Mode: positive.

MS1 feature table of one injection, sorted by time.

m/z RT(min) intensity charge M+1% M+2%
110.516 15.70 2.5e1 - - -
494.477 15.71 7.6e1 - - -
492.456 15.71 6.2e1 - - -
145.957 15.71 5.1e1 - - -
692.669 15.71 2.9e1 - - -
394.238 15.71 2.6e1 - - -
662.653 15.73 8.5e1 - - -
621.616 15.73 8.2e1 - - -
185.995 15.73 2.9e1 - - -
666.713 15.74 5.1e1 - - -
499.496 15.74 3.6e1 - - -
613.635 15.74 3.2e1 - - -
707.703 15.74 2.2e1 - - -
466.447 15.74 3.3e1 - - -
695.687 15.75 2.1e1 - - -
464.450 15.75 1.9e1 - - -
644.614 15.76 9.0e1 - - -
140.997 15.76 8.7e1 - - -
617.564 15.77 6.1e1 - - -
663.635 15.77 4.4e1 - - -
440.433 15.77 1.9e1 - - -
649.620 15.78 5.7e1 - - -
666.672 15.80 4.3e1 - - -
682.613 15.80 3.0e1 - - -
484.486 15.80 5.9e1 - - -
487.359 15.80 2.2e1 - - -
628.591 15.81 8.0e1 - - -
506.478 15.81 7.0e1 - - -
110.522 15.81 2.0e1 - - -
395.215 15.83 6.2e1 - - -
619.559 15.83 5.7e1 - - -
716.699 15.83 4.0e1 - - -
140.999 15.84 8.7e1 - - -
497.463 15.84 3.1e1 - - -
490.440 15.84 3.0e1 - - -
631.604 15.85 6.4e1 - - -
675.640 15.85 4.5e1 - - -
187.984 15.85 1.7e1 - - -
498.494 15.85 8.4e1 - - -
563.546 15.85 7.5e1 - - -
513.516 15.85 4.0e1 - - -
714.670 15.85 3.3e1 - - -
103.963 15.85 2.8e1 - - -
577.552 15.87 8.7e1 - - -
458.467 15.87 3.1e1 - - -
452.403 15.88 1.9e1 - - -
139.990 15.89 7.1e1 - - -
478.440 15.89 3.5e1 - - -
638.653 15.90 8.8e1 - - -
113.015 15.90 7.6e1 - - -
385.343 15.90 2.1e1 - - -
508.486 15.91 9.0e1 - - -
676.670 15.91 7.6e1 - - -
744.650 15.91 2.3e1 - - -
567.571 15.91 8.6e1 - - -
561.487 15.91 3.8e1 - - -
114.020 15.91 2.4e1 - - -
672.640 15.92 7.8e1 - - -
724.644 15.92 2.4e1 - - -
136.022 15.92 1.8e1 - - -
677.673 15.93 4.6e1 - - -
614.576 15.95 8.8e1 - - -
146.984 15.95 7.6e1 - - -
617.582 15.95 6.6e1 - - -
716.703 15.95 2.9e1 - - -
641.549 15.96 2.3e1 - - -
628.576 15.96 8.1e1 - - -
482.462 15.97 7.2e1 - - -
625.679 15.97 2.9e1 - - -
392.753 15.97 2.1e1 - - -
569.581 15.98 7.5e1 - - -
533.476 15.98 3.4e1 - - -
101.011 15.98 1.4e1 - - -
658.626 15.99 8.0e1 - - -
494.481 15.99 6.9e1 - - -
466.419 16.00 2.9e1 - - -
498.508 16.01 8.3e1 - - -
537.516 16.01 8.0e1 - - -
672.618 16.01 7.7e1 - - -
112.519 16.01 6.4e1 - - -
103.961 16.01 3.6e1 - - -
490.440 16.01 3.4e1 - - -
676.677 16.02 7.7e1 - - -
690.683 16.02 5.9e1 - - -
145.958 16.02 3.6e1 - - -
543.537 16.02 2.9e1 - - -
635.623 16.02 8.7e1 - - -
621.614 16.02 8.6e1 - - -
355.276 16.02 2.7e1 - - -
584.471 16.03 5.4e1 - - -
139.986 16.04 6.4e1 - - -
226.954 16.04 5.2e1 - - -
510.494 16.05 9.0e1 - - -
584.577 16.05 6.1e1 - - -
541.525 16.05 5.1e1 - - -
528.547 16.05 4.5e1 - - -
675.657 16.05 4.3e1 - - -
577.556 16.06 8.5e1 - - -
146.987 16.06 6.0e1 - - -
639.636 16.06 5.4e1 - - -
629.640 16.06 2.7e1 - - -
693.705 16.06 2.6e1 - - -
686.644 16.07 5.4e1 - - -
663.630 16.07 3.9e1 - - -
517.421 16.07 2.6e1 - - -
609.623 16.07 7.1e1 - - -
637.619 16.07 5.5e1 - - -
100.011 16.08 2.4e1 - - -
630.585 16.10 8.7e1 - - -
142.997 16.10 3.2e1 - - -
614.563 16.11 8.1e1 - - -
628.600 16.11 7.7e1 - - -
110.020 16.12 7.4e1 - - -
611.605 16.12 7.1e1 - - -
638.649 16.13 8.7e1 - - -
139.990 16.13 6.1e1 - - -
572.501 16.13 5.1e1 - - -
140.993 16.13 5.4e1 - - -
678.682 16.14 6.2e1 - - -
145.967 16.14 4.3e1 - - -
732.700 16.14 2.4e1 - - -
170.095 16.14 1.9e1 - - -
100.011 16.14 1.7e1 - - -
520.495 16.15 8.7e1 - - -
546.500 16.15 7.9e1 - - -
652.665 16.15 7.7e1 - - -
710.635 16.15 2.7e1 - - -
518.466 16.16 5.0e1 - - -
609.626 16.18 8.2e1 - - -
520.484 16.18 8.0e1 - - -
478.442 16.18 3.2e1 - - -
140.995 16.19 6.4e1 - - -
659.627 16.19 4.7e1 - - -
508.488 16.20 8.1e1 - - -
586.535 16.20 6.7e1 - - -
146.979 16.20 5.9e1 - - -
543.431 16.20 3.1e1 - - -
496.487 16.21 9.0e1 - - -
182.981 16.22 8.0e1 - - -
514.528 16.22 5.7e1 - - -
704.708 16.22 4.4e1 - - -
513.498 16.22 3.8e1 - - -
384.340 16.22 3.4e1 - - -
435.336 16.22 3.1e1 - - -
497.469 16.22 2.9e1 - - -
537.520 16.23 7.8e1 - - -
511.502 16.23 4.3e1 - - -
498.908 16.23 2.7e1 - - -
158.963 16.24 3.8e1 - - -
525.510 16.24 6.3e1 - - -
485.426 16.24 3.3e1 - - -
676.638 16.25 6.7e1 - - -
528.530 16.25 5.0e1 - - -
223.991 16.25 4.9e1 - - -
629.576 16.26 4.6e1 - - -
664.678 16.27 6.9e1 - - -
539.544 16.27 6.8e1 - - -
742.641 16.27 2.5e1 - - -
506.473 16.28 6.1e1 - - -
492.454 16.28 4.6e1 - - -
712.642 16.28 2.8e1 - - -
647.605 16.29 6.2e1 - - -
558.514 16.29 6.2e1 - - -
495.445 16.29 2.8e1 - - -
709.713 16.29 2.5e1 - - -
686.642 16.30 5.7e1 - - -
523.491 16.30 4.5e1 - - -
559.453 16.30 2.6e1 - - -
145.952 16.30 2.4e1 - - -
103.963 16.31 4.5e1 - - -
545.502 16.31 2.8e1 - - -
520.492 16.32 8.6e1 - - -
626.620 16.34 4.9e1 - - -
508.484 16.35 8.0e1 - - -
623.632 16.35 7.5e1 - - -
598.635 16.35 3.5e1 - - -
113.017 16.35 3.4e1 - - -
355.274 16.35 3.0e1 - - -
567.571 16.35 8.4e1 - - -
186.986 16.35 7.5e1 - - -
112.514 16.35 2.8e1 - - -
142.105 16.35 1.2e1 - - -
614.577 16.36 8.1e1 - - -
498.505 16.36 8.0e1 - - -
556.564 16.36 6.2e1 - - -
494.469 16.36 5.4e1 - - -
141.000 16.36 5.1e1 - - -
679.730 16.36 1.4e1 - - -
690.686 16.37 6.8e1 - - -
569.572 16.38 6.8e1 - - -
532.488 16.39 6.0e1 - - -
575.506 16.39 4.9e1 - - -
663.656 16.39 4.4e1 - - -
453.782 16.39 2.2e1 - - -
110.020 16.40 4.8e1 - - -
407.318 16.40 3.0e1 - - -
686.685 16.40 5.0e1 - - -
146.985 16.41 7.9e1 - - -
587.537 16.41 4.0e1 - - -
102.091 16.41 3.9e1 - - -
555.570 16.42 6.1e1 - - -
100.509 16.42 4.2e1 - - -
143.961 16.43 5.7e1 - - -
701.652 16.43 3.0e1 - - -
737.492 16.43 2.5e1 - - -
520.477 16.44 8.9e1 - - -
682.631 16.44 5.1e1 - - -
140.996 16.44 3.2e1 - - -
146.981 16.45 7.3e1 - - -
518.455 16.45 4.1e1 - - -
489.390 16.45 3.1e1 - - -
700.646 16.45 3.0e1 - - -
434.356 16.45 3.0e1 - - -
188.965 16.45 2.0e1 - - -
690.677 16.46 5.8e1 - - -
611.626 16.46 4.5e1 - - -
186.141 16.46 1.9e1 - - -
186.982 16.47 4.9e1 - - -
644.601 16.48 7.9e1 - - -
158.971 16.48 5.6e1 - - -
663.640 16.49 4.6e1 - - -
103.963 16.49 3.2e1 - - -
492.452 16.50 3.5e1 - - -
738.547 16.51 2.4e1 - - -
146.985 16.51 7.8e1 - - -
514.544 16.51 4.3e1 - - -
487.355 16.51 3.7e1 - - -
607.585 16.52 7.5e1 - - -
676.679 16.53 6.5e1 - - -
614.549 16.53 6.0e1 - - -
527.545 16.53 4.5e1 - - -
103.957 16.53 3.8e1 - - -
581.562 16.54 7.9e1 - - -
508.492 16.54 7.7e1 - - -
647.602 16.54 5.5e1 - - -
740.679 16.54 2.4e1 - - -
115.091 16.55 6.6e1 - - -
640.602 16.55 6.1e1 - - -
737.528 16.56 4.2e1 - - -
509.465 16.56 4.0e1 - - -
502.424 16.56 2.6e1 - - -
110.017 16.57 2.8e1 - - -
593.586 16.58 8.0e1 - - -
129.985 16.58 2.6e1 - - -
743.702 16.58 1.3e1 - - -
406.339 16.59 8.2e1 - - -
637.635 16.61 5.3e1 - - -
103.960 16.61 3.2e1 - - -
143.966 16.61 2.8e1 - - -
401.939 16.62 2.3e1 - - -
430.921 16.62 6.6e1 - - -
629.581 16.62 4.2e1 - - -
631.599 16.63 5.5e1 - - -
640.591 16.63 5.0e1 - - -
443.334 16.63 4.6e1 - - -
585.580 16.64 2.3e1 - - -
704.694 16.65 4.4e1 - - -
526.537 16.66 9.0e1 - - -
143.961 16.66 2.2e1 - - -
265.960 16.67 6.2e1 - - -
589.546 16.67 5.6e1 - - -
406.331 16.68 7.4e1 - - -
146.984 16.68 6.8e1 - - -
504.448 16.68 3.8e1 - - -
615.542 16.68 3.1e1 - - -
399.313 16.69 4.6e1 - - -
701.663 16.69 3.2e1 - - -
158.968 16.70 7.6e1 - - -
528.531 16.70 5.0e1 - - -
112.017 16.70 2.8e1 - - -
487.358 16.71 5.7e1 - - -
655.653 16.71 1.7e1 - - -
512.523 16.73 8.5e1 - - -
650.642 16.73 8.4e1 - - -
614.558 16.73 6.9e1 - - -
129.992 16.73 3.5e1 - - -
699.708 16.73 1.7e1 - - -
355.285 16.73 3.6e1 - - -
141.961 16.73 2.4e1 - - -
609.618 16.74 7.4e1 - - -
567.540 16.74 7.1e1 - - -
607.588 16.75 8.8e1 - - -
158.965 16.75 8.3e1 - - -
391.284 16.75 8.0e1 - - -
541.560 16.75 4.6e1 - - -
105.954 16.75 1.7e1 - - -
581.580 16.76 8.0e1 - - -
694.697 16.76 3.9e1 - - -
661.613 16.77 3.1e1 - - -
742.676 16.77 2.2e1 - - -
147.937 16.77 1.9e1 - - -
579.563 16.78 8.5e1 - - -
631.588 16.78 6.2e1 - - -
612.598 16.78 5.8e1 - - -
672.638 16.78 8.1e1 - - -
1051.778 16.78 1.7e1 - - -
492.433 16.79 3.2e1 - - -
741.633 16.79 2.1e1 - - -
146.987 16.80 6.0e1 - - -
575.517 16.80 5.0e1 - - -
394.298 16.80 4.0e1 - - -
671.583 16.80 3.3e1 - - -
479.404 16.80 2.2e1 - - -
406.325 16.82 7.9e1 - - -
619.591 16.82 6.7e1 - - -
643.605 16.82 4.9e1 - - -
718.686 16.82 3.4e1 - - -
469.925 16.84 3.0e1 - - -
489.371 16.84 2.8e1 - - -
547.489 16.84 4.8e1 - - -
687.662 16.84 3.2e1 - - -
700.634 16.86 3.8e1 - - -
102.081 16.86 3.0e1 - - -
715.709 16.86 2.0e1 - - -
452.431 16.87 2.7e1 - - -
136.026 16.87 1.9e1 - - -
651.658 16.88 5.7e1 - - -
693.683 16.88 2.7e1 - - -
505.400 16.88 1.6e1 - - -
678.681 16.89 7.4e1 - - -
103.956 16.89 3.5e1 - - -
355.288 16.89 3.0e1 - - -
508.481 16.90 7.1e1 - - -
517.438 16.91 3.4e1 - - -
612.496 16.91 2.1e1 - - -
605.590 16.92 7.7e1 - - -
628.552 16.92 4.4e1 - - -
634.867 16.92 2.8e1 - - -
111.019 16.92 2.7e1 - - -
597.622 16.93 7.4e1 - - -
518.477 16.93 5.2e1 - - -
543.436 16.93 3.5e1 - - -
607.596 16.94 8.7e1 - - -
146.983 16.94 5.3e1 - - -
129.990 16.94 4.6e1 - - -
746.664 16.94 3.0e1 - - -
663.464 16.94 2.8e1 - - -
528.508 16.94 2.6e1 - - -
184.988 16.94 1.8e1 - - -
666.632 16.95 3.8e1 - - -
619.582 16.95 8.6e1 - - -
589.539 16.95 5.7e1 - - -
603.540 16.95 5.6e1 - - -
684.622 16.95 4.2e1 - - -
546.511 16.96 8.0e1 - - -
617.588 16.96 6.8e1 - - -
611.606 16.96 6.0e1 - - -
718.685 16.96 3.1e1 - - -
726.719 16.96 2.2e1 - - -
512.510 16.98 7.8e1 - - -
575.400 16.99 3.3e1 - - -
469.922 16.99 2.6e1 - - -
539.523 17.00 5.6e1 - - -
657.599 17.00 4.8e1 - - -
470.492 17.00 2.4e1 - - -
671.622 17.01 3.1e1 - - -
528.563 17.02 2.8e1 - - -
111.018 17.02 2.1e1 - - -
614.575 17.03 6.6e1 - - -
684.627 17.03 4.4e1 - - -
490.429 17.04 2.8e1 - - -
612.632 17.05 6.2e1 - - -
494.462 17.05 6.1e1 - - -
506.454 17.05 5.8e1 - - -
514.520 17.06 4.9e1 - - -
500.497 17.06 3.9e1 - - -
553.543 17.06 8.8e1 - - -
642.601 17.06 7.9e1 - - -
529.495 17.06 2.6e1 - - -
265.970 17.07 7.4e1 - - -
656.619 17.07 7.0e1 - - -
443.322 17.07 6.1e1 - - -
617.586 17.08 7.3e1 - - -
583.592 17.09 8.8e1 - - -
572.520 17.09 7.3e1 - - -
555.535 17.09 6.7e1 - - -
601.537 17.09 4.5e1 - - -
184.984 17.09 2.1e1 - - -
757.617 17.09 1.9e1 - - -
575.510 17.10 7.4e1 - - -
558.508 17.10 7.4e1 - - -
656.597 17.11 8.3e1 - - -
487.372 17.11 7.1e1 - - -
654.598 17.11 6.2e1 - - -
549.519 17.11 5.6e1 - - -
511.491 17.11 5.2e1 - - -
575.396 17.11 3.3e1 - - -
438.414 17.11 2.3e1 - - -
591.573 17.11 8.8e1 - - -
577.543 17.11 8.3e1 - - -
701.428 17.11 7.3e1 - - -
493.460 17.11 4.2e1 - - -
508.479 17.12 9.1e1 - - -
355.285 17.12 4.7e1 - - -
628.585 17.13 8.3e1 - - -
686.679 17.13 6.3e1 - - -
146.985 17.14 8.3e1 - - -
464.416 17.14 3.8e1 - - -
667.629 17.14 3.7e1 - - -
595.607 17.15 8.7e1 - - -
